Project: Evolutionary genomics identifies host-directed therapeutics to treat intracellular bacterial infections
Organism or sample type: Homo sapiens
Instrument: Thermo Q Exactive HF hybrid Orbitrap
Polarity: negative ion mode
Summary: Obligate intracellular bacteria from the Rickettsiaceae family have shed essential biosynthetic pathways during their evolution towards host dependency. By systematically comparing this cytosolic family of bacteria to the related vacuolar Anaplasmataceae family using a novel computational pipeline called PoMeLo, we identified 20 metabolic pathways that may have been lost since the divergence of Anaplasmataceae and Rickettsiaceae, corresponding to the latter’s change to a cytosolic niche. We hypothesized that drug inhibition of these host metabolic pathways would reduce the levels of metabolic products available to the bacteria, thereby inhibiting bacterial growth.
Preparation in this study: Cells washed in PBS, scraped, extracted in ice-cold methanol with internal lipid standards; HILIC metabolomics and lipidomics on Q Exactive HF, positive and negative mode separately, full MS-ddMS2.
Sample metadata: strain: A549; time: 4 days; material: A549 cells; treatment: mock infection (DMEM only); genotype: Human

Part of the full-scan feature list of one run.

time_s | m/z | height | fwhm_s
535 | 168.982 | 1.0e5 | 3
535 | 286.188 | 1.4e5 | 3
536 | 400.080 | 2.1e5 | 3
536 | 476.075 | 1.5e5 | 3
536 | 380.093 | 1.3e5 | 3
536 | 432.017 | 1.1e5 | 2
537 | 387.115 | 6.3e5 | 7
537 | 201.136 | 5.4e5 | 3
537 | 377.086 | 6.2e5 | 5
537 | 162.839 | 4.0e5 | 8
537 | 404.105 | 3.4e5 | 4
537 | 379.083 | 1.9e5 | 7
538 | 288.120 | 7.0e5 | 3
538 | 160.842 | 4.3e5 | 8
538 | 164.836 | 1.2e5 | 8
538 | 336.859 | 1.2e5 | 10
538 | 180.900 | 1.2e5 | 11
538 | 61.988 | 8.4e5 | 5
538 | 78.959 | 3.6e5 | 2
539 | 90.988 | 2.3e5 | 5
539 | 221.903 | 1.9e5 | 11
539 | 248.922 | 1.0e5 | 13
539 | 126.905 | 8.4e5 | 38
539 | 379.101 | 6.2e5 | 6
539 | 268.983 | 1.8e5 | 4
539 | 238.994 | 1.8e5 | 4
539 | 270.931 | 1.7e5 | 4
539 | 389.131 | 1.6e5 | 4
540 | 131.046 | 4.3e5 | 3
540 | 406.120 | 1.7e5 | 4
540 | 301.033 | 1.6e5 | 3
540 | 444.033 | 2.7e5 | 3
540 | 343.020 | 2.4e5 | 3
540 | 518.069 | 2.0e5 | 3
540 | 414.043 | 2.0e5 | 3
540 | 480.113 | 1.2e5 | 4
540 | 492.074 | 1.1e5 | 4
541 | 167.997 | 6.4e5 | 3
541 | 367.065 | 3.0e5 | 3
541 | 341.004 | 2.2e5 | 4
541 | 175.072 | 2.2e5 | 5
541 | 445.981 | 1.5e5 | 3
541 | 91.020 | 2.5e5 | 3
541 | 237.019 | 2.3e5 | 2
541 | 321.076 | 1.1e5 | 3
542 | 478.090 | 1.1e6 | 3
542 | 476.075 | 1.1e6 | 3
542 | 153.000 | 4.4e5 | 3
542 | 447.004 | 2.4e5 | 3
542 | 502.135 | 1.4e5 | 3
542 | 76.520 | 1.0e6 | 3
542 | 404.053 | 9.3e5 | 4
542 | 653.140 | 9.3e5 | 3
542 | 76.521 | 8.0e5 | 3
542 | 272.089 | 7.8e5 | 3
542 | 203.067 | 5.5e5 | 6
542 | 635.143 | 3.6e5 | 3
542 | 667.080 | 3.5e5 | 3
542 | 288.066 | 1.4e5 | 3
542 | 68.130 | 1.3e5 | 3
542 | 369.072 | 1.1e5 | 3
542 | 76.770 | 1.0e5 | 3
543 | 328.058 | 9.0e5 | 4
543 | 359.996 | 8.6e5 | 4
543 | 87.009 | 2.8e5 | 11
543 | 711.138 | 1.0e5 | 3
543 | 536.096 | 3.2e5 | 3
543 | 128.035 | 2.6e5 | 5
544 | 249.055 | 2.1e5 | 3
544 | 118.515 | 1.0e5 | 3
544 | 244.952 | 2.1e5 | 3
544 | 192.023 | 2.0e5 | 7
544 | 205.035 | 1.7e5 | 6
545 | 363.034 | 1.1e6 | 3
545 | 338.989 | 6.0e5 | 3
545 | 445.158 | 4.4e5 | 3
545 | 514.038 | 3.7e5 | 3
545 | 397.065 | 3.2e5 | 3
545 | 91.019 | 2.5e5 | 6
545 | 496.042 | 1.3e5 | 3
545 | 138.980 | 1.2e5 | 4
545 | 229.083 | 1.4e6 | 3
545 | 630.113 | 3.0e5 | 3
545 | 511.107 | 1.0e5 | 3
545 | 488.045 | 1.2e6 | 3
545 | 336.973 | 1.1e6 | 3
545 | 148.964 | 7.8e5 | 3
545 | 246.941 | 5.7e5 | 3
545 | 261.897 | 5.0e5 | 3
545 | 114.056 | 4.1e5 | 3
545 | 266.900 | 3.3e5 | 3
545 | 300.997 | 3.2e5 | 3
545 | 83.740 | 3.0e5 | 3
545 | 307.903 | 2.9e5 | 3
545 | 83.741 | 2.5e5 | 3
545 | 90.988 | 2.1e5 | 3
545 | 188.957 | 1.5e5 | 3
545 | 75.009 | 1.5e5 | 3
545 | 415.076 | 1.3e5 | 2
545 | 356.939 | 1.3e5 | 2
